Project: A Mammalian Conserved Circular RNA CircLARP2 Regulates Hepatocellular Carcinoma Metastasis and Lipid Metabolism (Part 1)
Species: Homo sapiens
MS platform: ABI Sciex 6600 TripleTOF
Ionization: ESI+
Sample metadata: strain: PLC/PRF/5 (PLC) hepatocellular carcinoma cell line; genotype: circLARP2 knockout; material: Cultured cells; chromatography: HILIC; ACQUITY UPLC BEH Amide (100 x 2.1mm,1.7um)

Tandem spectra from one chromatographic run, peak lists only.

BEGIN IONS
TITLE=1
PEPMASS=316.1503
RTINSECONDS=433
44.0457 50
70.0622 100
71.0608 50
141.0927 50
END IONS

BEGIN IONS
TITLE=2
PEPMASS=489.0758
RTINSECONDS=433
97.0242 100
129.0943 13
129.1039 26
129.1102 13
130.1037 26
213.0191 40
244.1557 13
245.1316 13
288.9881 13
295.0924 13
472.1067 26
END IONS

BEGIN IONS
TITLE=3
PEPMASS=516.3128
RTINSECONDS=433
70.0681 100
84.0791 100
97.0256 50
120.0739 50
127.0825 50
129.0991 50
271.0464 50
321.1491 50
369.2589 50
498.1652 50
END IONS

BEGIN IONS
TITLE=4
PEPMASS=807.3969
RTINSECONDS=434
557.2346 100
557.2610 100
633.0570 50
743.0172 50
804.8537 50
END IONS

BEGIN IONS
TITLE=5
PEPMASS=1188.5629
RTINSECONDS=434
807.3273 3
1184.9099 5
1188.5503 100
END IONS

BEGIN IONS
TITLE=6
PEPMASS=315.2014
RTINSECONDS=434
70.0598 50
84.0752 50
187.1141 100
END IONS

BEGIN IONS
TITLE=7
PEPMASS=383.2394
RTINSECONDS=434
46.0631 15
84.0739 15
110.0612 15
129.0910 15
156.0758 100
157.0692 15
184.0188 15
193.0325 15
210.1676 15
236.0969 15
237.1236 15
244.1666 15
255.1500 31
338.1215 15
END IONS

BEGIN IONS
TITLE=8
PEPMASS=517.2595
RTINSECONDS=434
84.0765 20
129.1022 100
185.0879 60
185.1032 40
200.1369 40
256.1251 40
262.1262 40
262.1398 60
333.1759 40
386.1986 20
397.1053 20
442.2360 20
517.2539 80
END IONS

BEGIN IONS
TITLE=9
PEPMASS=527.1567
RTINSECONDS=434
295.0948 100
323.0759 50
323.1011 50
327.2010 100
365.0959 100
431.0253 50
467.1094 100
467.1216 100
509.1554 50
525.5129 50
525.5516 100
END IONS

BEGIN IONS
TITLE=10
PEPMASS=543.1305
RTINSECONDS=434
97.0283 21
98.0289 10
129.0974 10
136.0591 51
137.0575 31
137.0707 41
232.0701 10
232.0850 10
233.0665 10
233.0944 41
348.0563 10
348.0720 31
349.0742 21
357.1516 21
411.0391 10
428.0256 51
429.0351 100
543.1242 21
END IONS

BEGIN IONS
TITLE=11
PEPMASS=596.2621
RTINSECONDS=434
115.0719 25
449.9377 25
467.2218 25
596.2574 100
END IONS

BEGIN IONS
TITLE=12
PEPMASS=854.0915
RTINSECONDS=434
223.0445 8
303.1463 8
405.0752 8
445.0448 8
471.9936 8
719.0173 8
756.1245 16
810.1004 16
810.1404 8
854.0894 100
END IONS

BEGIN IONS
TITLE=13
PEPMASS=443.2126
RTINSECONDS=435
70.0622 25
70.0716 25
72.0784 25
116.0659 25
157.0992 25
177.0615 25
181.0912 25
199.0927 25
217.1242 25
227.1049 50
292.1068 25
295.0949 50
296.0879 100
296.1241 25
310.1397 25
328.1626 25
346.1583 25
425.1960 25
END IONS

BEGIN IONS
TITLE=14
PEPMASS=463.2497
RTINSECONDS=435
204.0966 50
217.0745 50
463.2545 100
END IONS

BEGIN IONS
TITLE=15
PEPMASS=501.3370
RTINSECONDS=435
70.0622 100
129.0975 33
163.0675 33
242.1377 33
242.1880 33
286.1025 33
337.2152 33
384.1607 33
385.1722 33
386.2071 33
398.2067 33
501.3412 100
END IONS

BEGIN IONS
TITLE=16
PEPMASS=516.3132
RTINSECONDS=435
84.0856 100
97.0353 100
136.0576 50
155.0855 50
369.2535 50
445.1843 50
END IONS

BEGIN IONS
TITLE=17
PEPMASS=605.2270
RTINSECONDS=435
426.9857 7
605.2194 100
END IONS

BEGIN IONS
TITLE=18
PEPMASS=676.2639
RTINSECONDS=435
97.0284 50
146.0648 100
232.0766 50
450.0183 100
575.1968 50
658.2936 100
END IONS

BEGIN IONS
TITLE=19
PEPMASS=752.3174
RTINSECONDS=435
675.3371 100
END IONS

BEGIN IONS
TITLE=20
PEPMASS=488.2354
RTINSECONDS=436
84.0753 40
129.1023 100
129.1150 20
186.1179 60
209.0914 20
226.1107 40
226.1275 60
244.0438 20
244.1272 40
244.1492 20
244.1645 20
267.0934 20
318.1569 20
337.1301 20
355.1575 40
373.1575 20
391.1605 20
452.2060 20
END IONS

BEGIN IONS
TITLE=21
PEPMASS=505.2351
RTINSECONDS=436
220.0890 8
286.1429 8
328.1549 8
356.1354 8
385.2107 8
391.1910 15
391.2050 23
416.2092 8
416.2407 8
452.2000 8
487.1987 8
488.1886 38
488.2227 30
505.2313 100
END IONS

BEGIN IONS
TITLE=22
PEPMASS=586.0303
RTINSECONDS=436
124.9388 10
213.1873 10
222.9144 29
238.9687 20
250.0869 20
250.1024 20
318.9419 29
336.9314 29
336.9572 60
336.9727 10
374.0212 10
414.9373 20
432.9619 20
471.9510 19
472.0060 100
568.0038 29
568.0339 39
586.0319 20
END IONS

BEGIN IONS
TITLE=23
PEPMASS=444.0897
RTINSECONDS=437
97.0270 21
136.0641 100
144.0643 4
152.0590 8
162.0660 4
204.0825 4
214.0726 16
232.0787 94
250.0913 4
264.0911 4
264.1093 8
276.0876 4
294.0988 4
329.1893 4
END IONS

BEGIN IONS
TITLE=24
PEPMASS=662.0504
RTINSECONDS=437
449.9915 100
459.2436 100
540.0601 100
545.9969 100
564.0521 100
END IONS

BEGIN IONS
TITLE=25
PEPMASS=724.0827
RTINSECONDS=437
136.0641 33
232.0766 17
250.0891 33
250.1069 33
314.9592 17
408.0221 17
428.0374 66
487.9868 66
524.0484 33
524.0742 66
542.0377 33
542.0704 33
564.0021 50
564.0721 83
584.0164 50
584.0605 33
602.0155 82
602.0465 100
END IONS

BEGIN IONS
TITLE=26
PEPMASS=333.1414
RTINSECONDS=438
78.0341 7
80.0492 8
97.0284 19
98.0345 2
106.0286 7
123.0548 100
124.0592 17
136.0625 87
137.0658 19
232.0766 3
END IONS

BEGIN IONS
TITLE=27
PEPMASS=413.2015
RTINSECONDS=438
70.0622 20
80.0517 20
110.0672 20
116.0704 100
123.0517 40
124.0576 40
136.0592 20
169.0977 40
187.0969 20
199.1066 40
216.0240 40
227.0985 80
227.1197 20
298.1346 20
END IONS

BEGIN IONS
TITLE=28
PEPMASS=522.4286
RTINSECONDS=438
70.0657 20
85.0250 60
85.0327 40
115.0342 20
127.0413 40
145.0476 60
163.0567 100
325.0998 20
504.0854 20
END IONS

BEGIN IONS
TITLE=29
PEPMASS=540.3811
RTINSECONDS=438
97.0353 13
133.0826 13
136.0592 26
136.0739 13
150.0607 13
214.0664 26
214.0808 13
232.0851 100
233.0795 13
327.1909 13
327.2138 13
328.0964 13
328.1091 13
328.1219 13
341.1853 26
408.0618 13
411.1447 13
426.0889 26
END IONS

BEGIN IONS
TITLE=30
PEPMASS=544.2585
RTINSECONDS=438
136.0592 92
137.0675 28
212.1115 10
232.0766 10
232.0937 15
234.0824 10
316.1499 15
348.0564 15
348.0800 15
349.0769 10
350.0701 15
412.1796 10
428.0432 24
428.0665 10
429.0410 24
429.0614 15
430.0545 100
526.0609 15
END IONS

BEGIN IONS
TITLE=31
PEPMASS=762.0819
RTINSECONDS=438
136.0657 33
298.0618 33
332.1406 33
428.0345 33
473.1240 33
474.0934 33
474.1516 33
524.0259 100
524.0677 67
542.0311 67
542.0573 67
542.0998 67
602.1569 33
603.1227 100
603.1469 33
603.1780 100
664.0785 67
664.1074 100
END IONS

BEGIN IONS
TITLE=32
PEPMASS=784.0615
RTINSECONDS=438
269.0974 19
269.1158 6
314.9592 6
428.0432 6
450.0124 6
546.0331 25
546.0495 13
564.0521 100
586.0625 6
664.0966 6
686.1050 13
784.0522 19
END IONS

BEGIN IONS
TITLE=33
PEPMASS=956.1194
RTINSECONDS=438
435.0961 7
595.0401 7
595.0710 7
693.0201 7
821.0242 7
821.0966 13
927.1827 7
953.1724 7
956.1335 100
END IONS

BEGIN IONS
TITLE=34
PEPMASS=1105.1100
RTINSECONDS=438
564.0355 35
1087.0264 12
1087.1422 12
1105.1049 100
END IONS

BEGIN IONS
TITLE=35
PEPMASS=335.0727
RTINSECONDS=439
75.0443 2
80.9759 3
81.0315 13
98.9829 100
109.0317 16
123.0532 7
127.0349 4
163.0585 3
173.0252 7
261.0398 5
END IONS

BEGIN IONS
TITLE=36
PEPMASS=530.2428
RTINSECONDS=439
70.0634 40
70.0681 20
84.0791 20
97.0283 100
98.0331 100
123.0579 80
124.0576 60
129.0990 20
130.0812 20
136.0608 80
213.0867 40
230.0963 40
250.0957 40
380.1636 40
399.1325 60
399.1578 60
416.0428 40
512.2167 60
END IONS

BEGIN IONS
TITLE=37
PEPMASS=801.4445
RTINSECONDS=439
555.3387 100
603.2676 100
654.3514 100
673.3409 100
END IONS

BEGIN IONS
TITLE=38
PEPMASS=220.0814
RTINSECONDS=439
42.0324 50
45.0351 100
55.0527 50
60.0437 50
69.0309 50
72.0450 100
84.0443 100
85.0275 100
88.0365 50
96.0453 50
97.0325 100
101.0247 100
101.0331 100
112.0352 50
114.0596 50
143.0423 50
154.0530 50
157.0816 100
END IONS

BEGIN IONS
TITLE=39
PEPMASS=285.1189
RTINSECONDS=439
83.0553 3
84.0405 9
93.0395 3
95.0549 6
110.0686 100
130.0428 3
139.0504 3
156.0705 18
178.0970 3
178.1120 3
180.0658 3
194.0941 3
END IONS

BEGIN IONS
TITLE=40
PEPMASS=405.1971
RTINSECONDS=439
60.0437 2
84.0456 2
84.0804 11
97.0283 100
102.0569 8
113.0294 3
129.1038 8
130.0508 3
130.0860 7
136.0575 3
147.1128 16
199.0768 3
213.0888 2
227.0646 3
258.1508 8
259.1203 3
387.1824 3
405.1997 10
END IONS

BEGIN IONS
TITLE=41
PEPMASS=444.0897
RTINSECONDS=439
70.0645 9
97.0311 27
136.0542 100
152.0589 57
156.0863 9
232.0786 18
246.0896 9
408.1639 9
426.1468 9
444.0908 9
END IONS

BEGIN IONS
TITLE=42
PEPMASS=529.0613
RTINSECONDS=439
97.0283 100
123.0563 95
138.0464 3
193.0501 5
219.0666 5
222.9018 5
222.9144 8
273.0002 3
388.9984 3
415.0087 3
415.0259 8
415.0374 8
415.0688 3
END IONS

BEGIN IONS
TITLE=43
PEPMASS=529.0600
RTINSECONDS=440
69.0309 5
97.0283 100
123.0563 53
178.0688 3
193.0423 3
205.0854 3
211.0710 5
219.0790 5
222.9039 3
302.8773 3
347.0085 3
347.0241 3
415.0259 8
415.0402 3
END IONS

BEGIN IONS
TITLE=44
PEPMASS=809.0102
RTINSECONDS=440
97.0283 55
136.0641 7
227.0752 9
232.0786 3
274.9773 15
275.0006 3
292.9912 12
307.0392 13
325.0389 7
354.9350 3
405.0017 100
428.0315 9
428.0431 7
428.0518 5
484.9586 34
501.0233 5
524.0644 11
711.0476 5
END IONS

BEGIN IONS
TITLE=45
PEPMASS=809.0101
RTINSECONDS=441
97.0297 46
176.9866 3
186.0833 3
204.0804 7
204.0985 3
209.0547 3
227.0731 7
274.9726 10
274.9936 5
292.9695 7
307.0392 18
325.0566 5
405.0045 100
484.9679 29
500.9950 3
501.0328 7
678.9534 3
711.0289 7
END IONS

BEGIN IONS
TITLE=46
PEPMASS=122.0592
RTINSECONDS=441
56.0477 100
58.9878 100
END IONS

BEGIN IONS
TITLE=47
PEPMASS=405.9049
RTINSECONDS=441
84.0366 10
84.0740 10
85.0807 10
97.0297 96
97.0422 19
98.0303 100
102.0584 19
103.0531 19
113.0369 19
114.0326 10
126.0580 10
129.1038 19
130.0844 19
130.1053 10
136.0624 29
147.1145 19
159.0568 19
228.0694 19
END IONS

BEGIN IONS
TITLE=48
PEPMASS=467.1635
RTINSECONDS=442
97.0283 33
126.0470 33
126.0612 33
138.0480 33
138.0580 100
150.0555 33
152.0693 33
157.0499 33
166.0508 67
168.0650 67
180.0583 33
222.0823 33
264.0773 100
264.1024 33
END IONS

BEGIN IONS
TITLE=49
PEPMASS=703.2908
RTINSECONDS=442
204.0824 50
245.0744 50
374.1136 100
590.2132 100
590.2439 50
END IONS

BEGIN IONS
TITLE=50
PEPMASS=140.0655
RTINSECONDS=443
54.9819 100
80.9760 100
98.9745 100
END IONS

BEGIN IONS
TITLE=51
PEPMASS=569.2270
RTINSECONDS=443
70.0634 25
126.0518 50
186.0835 50
204.0926 100
220.0849 25
236.0841 25
246.1051 25
270.1151 25
330.1258 25
330.1487 25
407.1513 25
449.1961 50
END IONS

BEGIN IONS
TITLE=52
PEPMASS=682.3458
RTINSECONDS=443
70.0599 33
104.0541 100
396.6913 33
401.1764 33
485.2468 33
532.7636 67
532.7863 33
533.2697 67
533.2990 33
661.3547 33
661.3873 33
662.3923 33
END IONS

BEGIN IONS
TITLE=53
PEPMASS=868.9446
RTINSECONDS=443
204.0745 20
204.0906 40
262.1218 40
442.9724 20
464.9348 100
464.9590 100
464.9711 80
544.9043 60
544.9240 40
544.9568 20
END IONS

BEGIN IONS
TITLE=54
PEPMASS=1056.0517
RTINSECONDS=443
204.0926 14
448.9728 14
630.0380 14
652.0174 28
652.0461 41
652.0748 69
852.8831 14
852.9857 100
853.0308 41
1056.0427 69
END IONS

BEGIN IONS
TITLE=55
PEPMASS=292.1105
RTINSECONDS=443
60.0405 100
70.0305 10
84.0405 31
88.0392 21
97.0270 10
106.0474 21
114.0537 10
116.0311 10
130.0413 10
134.0620 10
145.0561 21
171.0716 10
187.0681 10
217.0725 10
226.0643 10
END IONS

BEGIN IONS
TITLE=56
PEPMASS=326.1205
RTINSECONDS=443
84.0830 100
97.0284 100
98.0318 100
138.0531 100
148.0672 100
210.1127 100
228.1183 100
246.1338 100
280.1113 100
END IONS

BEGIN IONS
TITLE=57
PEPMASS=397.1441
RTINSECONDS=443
74.0580 100
85.0328 33
98.0568 100
116.0644 67
126.0581 33
134.0408 33
138.0481 33
144.0660 33
199.0611 33
217.0767 33
231.1079 33
235.0812 33
241.0959 33
277.0927 67
313.0768 33
END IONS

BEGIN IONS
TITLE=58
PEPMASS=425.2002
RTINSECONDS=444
70.0693 29
116.0644 15
126.0534 7
180.0622 7
185.0861 15
185.0976 15
195.0763 7
213.0869 29
213.1218 100
275.0707 7
310.1373 7
328.1322 7
END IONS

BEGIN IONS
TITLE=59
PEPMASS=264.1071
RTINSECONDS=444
56.0467 33
57.0378 33
69.0345 33
86.0608 100
86.0947 33
97.0312 67
98.0568 33
98.0693 33
98.9899 33
108.0494 33
114.0567 33
130.0589 67
134.0620 100
138.0564 67
142.0508 33
144.0660 33
152.0712 33
186.9682 67
END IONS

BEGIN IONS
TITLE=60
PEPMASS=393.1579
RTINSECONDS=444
70.0669 50
84.0418 100
84.0495 100
126.0502 100
173.0475 50
181.1102 50
204.0886 50
END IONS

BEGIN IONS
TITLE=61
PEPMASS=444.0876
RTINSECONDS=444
70.0634 11
84.0779 11
97.0270 23
136.0592 100
141.0995 11
152.0625 96
169.0942 23
232.0831 23
232.0959 23
246.0941 11
246.1118 11
264.1094 11
330.0441 11
END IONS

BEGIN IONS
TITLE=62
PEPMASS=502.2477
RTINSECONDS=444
70.0634 50
97.0298 50
102.0499 25
129.1039 100
130.0509 25
184.0704 25
240.1346 25
244.1712 25
258.1420 50
264.0272 50
264.0546 25
360.0498 25
378.0789 25
502.2511 75
END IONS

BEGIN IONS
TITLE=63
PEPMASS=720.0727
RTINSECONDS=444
204.0926 100
387.1716 18
448.9579 18
486.2162 35
542.1851 18
600.2380 18
END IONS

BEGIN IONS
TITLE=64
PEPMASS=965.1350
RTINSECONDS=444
136.0625 4
330.0441 2
618.0468 2
618.0922 2
618.1131 2
636.0768 100
830.0280 6
830.0685 18
830.1333 8
947.0828 2
947.1000 2
947.1693 2
965.1277 50
END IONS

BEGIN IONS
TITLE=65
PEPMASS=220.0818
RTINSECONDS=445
42.0315 100
45.0332 100
58.9911 100
70.0599 100
72.0439 100
82.0633 100
84.0482 100
88.0313 100
88.0392 100
97.0256 100
108.0407 100
112.0412 100
132.0795 100
142.0491 100
143.0592 100
205.1539 100
END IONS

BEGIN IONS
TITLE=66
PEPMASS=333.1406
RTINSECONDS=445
78.0366 9
80.0429 5
84.0457 9
97.0270 14
106.0199 5
106.0301 9
119.0322 14
123.0580 100
124.0389 9
124.0561 44
129.1007 5
130.0557 9
136.0625 88
137.0642 25
137.0757 5
141.0677 5
170.0384 14
186.0950 14
END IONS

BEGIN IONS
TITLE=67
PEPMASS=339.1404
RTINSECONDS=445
84.0521 20
96.0385 20
136.0592 100
138.0498 80
144.0677 40
162.0947 20
186.0739 60
208.0868 20
END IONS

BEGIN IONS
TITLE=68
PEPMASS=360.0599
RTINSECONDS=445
70.0599 33
72.0820 33
86.0947 67
116.0675 33
124.9954 33
145.0476 67
184.0743 100
264.0409 33
343.1635 67
END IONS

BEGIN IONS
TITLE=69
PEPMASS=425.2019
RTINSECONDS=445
70.0634 19
90.0548 5
110.0687 5
116.0690 24
185.0938 9
195.0724 5
200.9350 14
213.0746 14
213.0910 9
213.1218 100
231.0438 9
328.1398 9
END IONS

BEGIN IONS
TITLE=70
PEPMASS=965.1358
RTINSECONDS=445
136.0576 6
330.0543 3
618.0607 5
618.0991 3
630.0839 3
634.1149 3
636.0768 100
830.0766 13
830.1373 5
947.0828 3
947.1303 3
965.1451 69
END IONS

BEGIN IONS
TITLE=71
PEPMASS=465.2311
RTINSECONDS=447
126.0516 8
136.0508 8
138.0562 8
147.0683 8
232.1469 8
244.1423 8
245.1248 16
261.3212 8
262.1487 49
345.1808 8
350.1433 8
385.0035 8
465.2249 100
END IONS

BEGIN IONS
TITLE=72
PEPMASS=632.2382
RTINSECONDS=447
183.1505 100
307.9950 100
426.9910 100
427.9962 100
428.9998 100
486.1937 100
487.9739 100
591.2338 100
END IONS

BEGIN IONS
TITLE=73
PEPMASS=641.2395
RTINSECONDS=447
70.0645 40
97.0255 20
129.1053 20
186.0717 20
204.0863 20
389.1533 20
397.1750 80
397.1918 60
480.2012 40
504.1638 20
508.1979 100
508.2200 20
526.1989 20
528.2316 20
623.2234 40
639.2269 60
639.2446 20
END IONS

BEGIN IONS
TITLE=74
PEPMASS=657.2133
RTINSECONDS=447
70.0633 4
413.1183 4
413.1497 11
524.1894 7
627.2220 4
639.2126 4
641.2109 7
641.2286 7
641.2536 4
641.2749 4
655.1670 4
657.2044 100
END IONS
